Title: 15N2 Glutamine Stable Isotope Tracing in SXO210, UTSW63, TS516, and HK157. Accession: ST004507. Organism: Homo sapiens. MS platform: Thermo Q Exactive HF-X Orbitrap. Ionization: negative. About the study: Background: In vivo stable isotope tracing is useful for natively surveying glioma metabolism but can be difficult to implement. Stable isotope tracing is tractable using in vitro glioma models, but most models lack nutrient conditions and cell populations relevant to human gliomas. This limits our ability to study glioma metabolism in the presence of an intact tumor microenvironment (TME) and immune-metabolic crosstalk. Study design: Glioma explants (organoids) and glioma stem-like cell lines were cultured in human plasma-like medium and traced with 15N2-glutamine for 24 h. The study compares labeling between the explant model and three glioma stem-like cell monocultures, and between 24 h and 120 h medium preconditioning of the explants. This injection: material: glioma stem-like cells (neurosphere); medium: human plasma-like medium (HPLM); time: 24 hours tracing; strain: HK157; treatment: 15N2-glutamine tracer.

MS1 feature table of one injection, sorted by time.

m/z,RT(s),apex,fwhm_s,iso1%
221.082,190,3.7e4,30,-
116.080,190,3.6e4,8,-
223.919,190,3.5e4,13,-
168.985,191,1.8e5,22,-
136.943,191,1.6e5,57,-
168.999,191,1.3e5,40,-
109.006,191,8.3e4,46,-
111.009,191,6.5e4,21,-
110.899,191,6.3e4,47,-
150.947,191,5.6e4,39,-
239.060,191,4.6e4,159,-
225.008,191,4.3e4,8,-
238.901,191,4.2e4,33,-
160.015,193,2.2e5,11,-
339.200,193,2.0e5,65,-
196.065,193,1.5e5,34,-
125.996,193,1.1e5,84,-
110.008,193,9.1e4,47,-
173.516,193,6.5e4,12,-
270.881,193,6.2e4,48,-
201.113,193,6.1e4,13,-
154.936,193,5.9e4,41,-
184.964,193,5.4e4,79,-
211.964,193,5.2e4,54,-
87.047,193,5.2e4,7,-
95.986,193,5.1e4,35,-
292.917,193,4.6e4,25,-
284.847,193,4.0e4,16,-
178.067,193,3.7e4,13,-
94.964,194,1.7e5,63,-
172.929,194,1.1e5,96,-
210.006,194,7.4e4,54,-
299.027,194,6.9e4,84,-
185.118,194,4.9e4,96,-
213.186,194,4.6e4,60,-
305.033,194,4.2e4,102,-
117.056,194,3.9e4,37,-
192.958,195,2.5e5,165,-
233.924,195,4.7e4,50,-
206.869,195,4.7e4,9,-
113.952,195,4.6e4,22,-
155.038,195,4.1e4,36,-
72.993,196,7.1e5,40,-
125.025,196,2.2e5,22,-
171.066,196,1.7e5,42,-
204.913,196,1.6e5,98,-
136.044,196,9.4e4,25,-
185.057,196,6.2e4,81,-
269.043,196,4.6e4,33,-
330.902,196,3.8e4,55,-
168.948,197,2.4e5,6,-
124.973,197,2.4e5,11,-
165.019,197,1.2e5,85,-
134.997,197,9.2e4,55,-
327.181,197,8.1e4,75,-
228.983,197,7.7e4,107,-
225.007,197,5.4e4,8,-
182.989,197,5.1e4,49,-
262.872,197,4.4e4,33,-
171.031,197,4.4e4,12,-
198.014,197,4.4e4,56,-
176.984,198,5.7e5,146,-
100.004,198,2.2e5,284,-
116.929,198,1.7e5,82,-
384.830,198,1.5e5,60,-
148.015,198,1.2e5,92,-
135.986,198,9.7e4,37,-
246.057,198,7.4e4,85,-
132.923,198,7.0e4,29,-
371.060,198,6.6e4,60,-
73.018,198,6.5e4,99,-
186.008,198,6.2e4,62,-
188.939,198,5.1e4,21,-
241.072,198,4.4e4,9,-
174.921,198,4.0e4,56,-
231.054,198,4.0e4,30,-
265.148,200,2.3e5,74,-
160.015,200,2.3e5,15,-
168.032,200,2.3e5,99,-
297.153,200,2.0e5,86,21
195.042,200,2.0e5,110,-
194.940,200,1.4e5,72,-
139.999,200,1.2e5,130,-
277.184,200,7.5e4,50,-
141.924,200,6.5e4,61,-
139.007,200,6.1e4,23,-
140.986,200,6.1e4,11,-
310.902,200,5.7e4,32,-
236.106,200,5.5e4,55,-
185.155,200,5.2e4,13,-
185.948,200,4.8e4,34,-
151.040,200,4.8e4,54,-
118.970,200,4.4e4,18,-
157.006,200,4.0e4,15,-
114.980,200,3.8e4,15,-
243.016,200,3.7e4,42,-
137.918,200,3.6e4,39,-
210.914,201,1.9e5,91,-
171.139,201,1.1e5,108,-
252.016,201,1.1e5,127,-
250.906,201,4.5e4,21,-
247.524,201,4.2e4,16,-
94.985,201,3.6e4,20,-
159.066,201,3.5e4,28,-
185.998,202,7.3e4,23,-
211.965,202,5.1e4,25,-
188.010,202,5.0e4,84,-
305.216,202,5.0e4,34,-
192.903,202,4.9e4,71,-
164.978,202,4.2e4,27,-
154.966,202,4.0e4,29,-
136.045,203,1.0e5,23,-
291.200,203,6.1e4,49,-
162.077,203,5.8e4,21,-
162.960,203,4.5e4,30,-
236.022,203,4.5e4,111,-
373.046,203,4.3e4,20,-
287.007,203,4.1e4,62,-
293.176,204,1.6e5,97,19
145.016,204,5.3e4,57,-
314.928,204,5.1e4,35,-
233.041,204,4.3e4,69,-
225.007,204,4.1e4,16,-
90.010,204,4.0e4,41,-
170.997,204,3.7e4,21,-
172.916,204,3.6e4,49,-
323.044,204,3.5e4,7,-
168.994,205,1.2e5,29,-
185.014,205,6.9e4,36,-
170.910,205,4.2e4,30,-
142.005,205,4.0e4,57,-
190.016,207,1.5e5,103,-
229.113,207,7.8e4,18,-
158.912,207,7.4e4,116,-
160.911,207,7.1e4,98,-
86.000,207,6.7e4,23,-
73.041,207,6.6e4,81,-
223.100,207,5.2e4,83,-
155.038,207,4.0e4,46,-
109.025,207,3.8e4,87,-
131.071,207,3.7e4,48,-
154.087,207,3.7e4,21,-
169.029,208,2.1e5,9,-
385.109,208,1.3e5,23,-
184.938,208,1.0e5,111,-
159.031,208,9.4e4,111,-
186.992,208,5.7e4,55,-
308.187,208,3.7e4,22,-
204.981,208,3.5e4,13,-
168.948,209,2.2e5,6,-
162.940,209,1.1e5,23,-
221.082,209,4.0e4,21,-
788.546,209,3.9e4,42,-
221.155,209,3.6e4,27,-
186.933,210,3.9e4,25,-
224.035,211,8.8e4,91,-
160.015,212,1.5e5,20,-
94.963,214,1.2e5,19,-
115.934,214,1.1e5,12,-
223.031,214,5.0e4,34,-
97.968,214,3.7e4,11,-
154.915,215,1.7e5,8,-
209.977,215,7.0e4,16,-
314.026,215,5.7e4,43,-
158.927,216,5.4e4,14,-
184.964,216,5.2e4,13,-
138.941,217,3.6e5,9,-
269.064,217,6.2e4,13,-
131.908,217,4.7e4,13,-
142.953,218,1.3e5,13,-
185.014,218,6.1e4,18,-
73.971,220,1.4e5,22,-
240.017,220,4.2e4,80,-
73.030,220,4.0e4,6,-
119.947,221,3.2e5,147,-
94.998,221,1.3e5,14,-
309.171,221,7.4e4,34,-
185.057,221,4.9e4,23,-
248.080,222,3.1e5,40,34
497.168,222,5.4e4,22,-
241.072,222,5.3e4,9,-
125.007,222,4.2e4,22,-
367.034,222,4.1e4,38,-
116.963,223,4.8e4,41,-
112.052,223,4.3e4,45,-
384.951,223,3.9e4,15,-
218.030,223,3.9e4,29,-
71.014,223,3.7e4,13,-
136.045,224,8.8e4,32,-
185.998,224,7.1e4,20,-
158.046,224,6.6e4,13,-
159.103,224,4.2e4,16,-
169.030,225,2.5e5,12,-
109.006,225,7.1e4,19,-
105.960,225,4.1e4,25,-
185.006,225,3.8e4,15,-
179.056,225,3.5e4,66,-
142.975,225,3.5e4,7,-
125.025,228,2.0e5,23,-
168.993,228,1.5e5,32,-
77.015,228,5.5e4,64,-
174.921,228,3.6e4,41,-
217.027,229,2.4e5,110,-
154.087,229,4.3e4,11,-
213.186,229,4.2e4,8,-
178.067,229,3.7e4,19,-
78.967,229,3.7e4,23,-
121.944,230,1.1e5,122,-
94.964,230,1.0e5,12,-
157.051,230,7.5e4,14,-
160.970,230,6.6e4,9,-
99.045,230,4.7e4,13,-
97.066,230,4.3e4,14,-
173.516,230,4.2e4,37,-
224.013,230,3.5e4,6,-
168.949,231,2.9e5,8,-
174.964,231,4.6e4,15,-
272.033,232,8.9e4,40,-
215.093,232,8.2e4,20,-
217.108,232,6.0e4,32,-
213.019,232,5.4e4,28,-
238.901,232,5.1e4,45,-
192.067,234,7.9e5,25,-
94.998,234,9.4e4,6,-
74.033,234,8.9e4,41,-
135.986,234,7.6e4,11,-
125.003,234,6.9e4,7,-
87.030,234,5.5e4,11,-
124.992,234,4.2e4,25,-
144.975,234,3.6e4,12,-
384.991,235,6.4e4,119,-
140.986,235,6.1e4,6,-
184.964,235,3.9e4,38,-
79.957,235,3.7e4,26,-
185.948,235,3.5e4,52,-
121.054,237,4.1e4,21,-
94.998,238,9.8e4,13,-
185.082,238,3.6e4,34,-
141.056,238,3.6e4,6,-
169.030,239,2.9e5,6,-
385.112,239,1.7e5,28,-
277.044,239,6.2e4,25,-
250.025,241,5.3e4,19,-
244.982,241,5.2e4,26,-
292.917,241,5.1e4,16,-
185.998,241,4.8e4,28,-
197.958,241,3.9e4,39,-
178.067,243,3.6e4,14,-
211.964,243,3.5e4,87,-
105.017,244,6.8e4,25,-
267.004,244,3.6e4,40,-
96.244,245,5.0e4,208,-
296.006,245,4.5e4,22,-
223.919,245,4.5e4,107,-
384.930,245,3.9e4,151,-
164.984,246,4.5e4,38,-
183.013,246,3.6e4,6,-
125.003,248,5.3e4,6,-
182.020,248,3.8e4,28,-
220.936,248,3.8e4,23,-
121.031,249,3.6e5,26,-
160.935,249,4.0e4,25,-
186.933,249,3.5e4,27,-
215.021,250,8.4e4,16,-
159.066,250,5.7e4,23,-
168.996,250,5.0e4,11,-
220.991,250,4.8e4,88,-
190.054,251,2.0e5,15,-
384.986,251,1.4e5,122,-
124.974,251,1.3e5,15,-
136.045,251,6.2e4,18,-
185.014,251,4.9e4,22,-
104.021,251,3.5e4,21,-
168.994,252,1.6e5,32,-
198.966,252,7.7e4,11,-
203.093,252,3.7e4,20,-
721.400,255,5.2e4,25,-
141.049,255,4.6e4,18,-
167.010,256,3.6e4,69,-
176.039,257,7.1e4,15,-
254.875,258,4.8e4,59,-
235.985,258,4.2e4,107,-
213.186,258,3.9e4,40,-
384.960,259,2.4e5,83,-
384.834,259,1.8e5,23,-
185.082,259,3.7e4,47,-
386.978,261,6.5e4,77,-
720.899,261,6.3e4,14,-
105.019,261,3.5e4,9,-
384.958,262,1.4e5,124,-
230.032,262,6.5e4,71,-
278.846,262,5.4e4,74,-
212.874,262,4.4e4,46,-
304.064,262,4.1e4,12,-
305.865,262,3.6e4,9,-
134.047,263,7.9e5,8,7
836.454,263,3.9e4,11,-
113.061,263,3.5e4,30,-
198.966,264,7.8e4,48,-
877.493,264,7.1e4,14,92
94.982,264,5.1e4,8,-
384.952,264,4.9e4,19,-
168.950,264,4.5e4,6,-
302.066,265,9.7e4,14,-
266.090,265,7.4e4,18,-
168.977,265,7.2e4,18,-
262.872,265,5.0e4,25,-
158.082,265,3.9e4,12,-
168.948,266,2.7e5,11,-
326.111,266,1.8e5,13,-
823.442,266,8.0e4,8,-
251.030,266,6.0e4,68,-
822.439,268,1.3e5,13,75
162.960,268,8.2e4,77,-
117.056,268,6.1e4,18,-
126.017,269,5.4e5,230,-
186.114,269,1.7e5,13,15
229.056,269,5.9e4,14,-
141.020,269,5.4e4,63,-
229.111,271,1.2e5,30,-
94.982,271,5.5e4,5,-
72.993,272,7.7e5,73,-
385.110,272,1.7e5,23,-
308.891,272,4.7e4,28,-
122.968,272,4.1e4,66,-
185.155,272,3.5e4,86,-
85.030,273,1.5e5,15,-
178.934,273,5.9e4,50,-
385.013,273,4.3e4,177,-
76.970,275,4.6e5,7,-
188.939,275,6.6e4,71,-
384.931,275,4.1e4,78,-
185.014,275,3.6e4,26,-
260.880,276,1.1e5,73,-
196.900,276,6.7e4,97,-
148.062,276,5.9e4,28,-
83.025,276,5.0e4,94,-
180.926,276,4.6e4,95,-
228.983,277,1.3e5,33,-
94.982,277,5.6e4,10,-
185.998,277,5.0e4,17,-
225.008,277,3.5e4,27,-
80.012,278,3.8e4,21,-
132.923,278,3.7e4,22,-
385.115,279,1.5e5,27,-
168.977,279,5.6e4,35,-
168.949,280,3.0e5,9,-
384.831,280,1.7e5,41,-
342.040,280,3.6e4,12,-
137.036,282,1.1e5,10,-
224.847,282,8.5e4,21,-
280.057,282,6.1e4,10,-
231.052,282,5.1e4,53,-
109.041,282,4.2e4,81,-
145.051,282,4.1e4,17,-
305.079,283,2.0e5,9,-
302.105,283,1.4e5,12,-
260.094,283,9.4e4,12,-
463.193,283,8.4e4,8,-
304.084,283,6.1e4,9,-
382.033,283,4.1e4,10,-
385.110,284,1.6e5,33,-
278.060,284,1.6e5,12,-
321.053,284,7.7e4,10,-
294.034,284,6.9e4,10,-
138.942,284,4.0e4,28,-
326.066,284,4.0e4,8,-
168.050,284,4.0e4,109,-
208.065,285,1.1e5,34,-
318.079,285,8.6e4,10,-
320.058,285,5.4e4,10,-
79.957,285,5.2e4,9,-
94.998,285,4.9e4,14,-
218.086,285,3.7e4,12,-
136.012,285,3.7e4,87,-
147.066,286,3.8e4,9,-
173.963,286,3.7e4,13,-
168.950,287,2.6e5,8,-
224.848,287,7.1e4,16,-
225.008,287,3.7e4,36,-
251.079,289,2.7e5,11,8
111.020,289,2.6e5,21,-
168.985,289,1.8e5,32,-
526.166,289,1.4e5,12,24
110.025,289,7.7e4,12,-
306.058,289,7.0e4,9,-
303.084,289,4.4e4,9,-
179.056,289,4.1e4,19,-
230.914,289,4.1e4,68,-
204.913,290,2.8e5,96,-
279.039,290,1.4e5,12,-
281.036,290,5.5e4,9,-
196.027,290,3.9e4,36,-
169.031,291,2.7e5,19,-
112.040,291,1.5e5,8,-
125.026,291,8.1e4,37,-
236.861,291,6.5e4,48,-
139.051,291,5.9e4,8,-
94.998,291,5.2e4,25,-
98.967,291,3.7e4,22,-
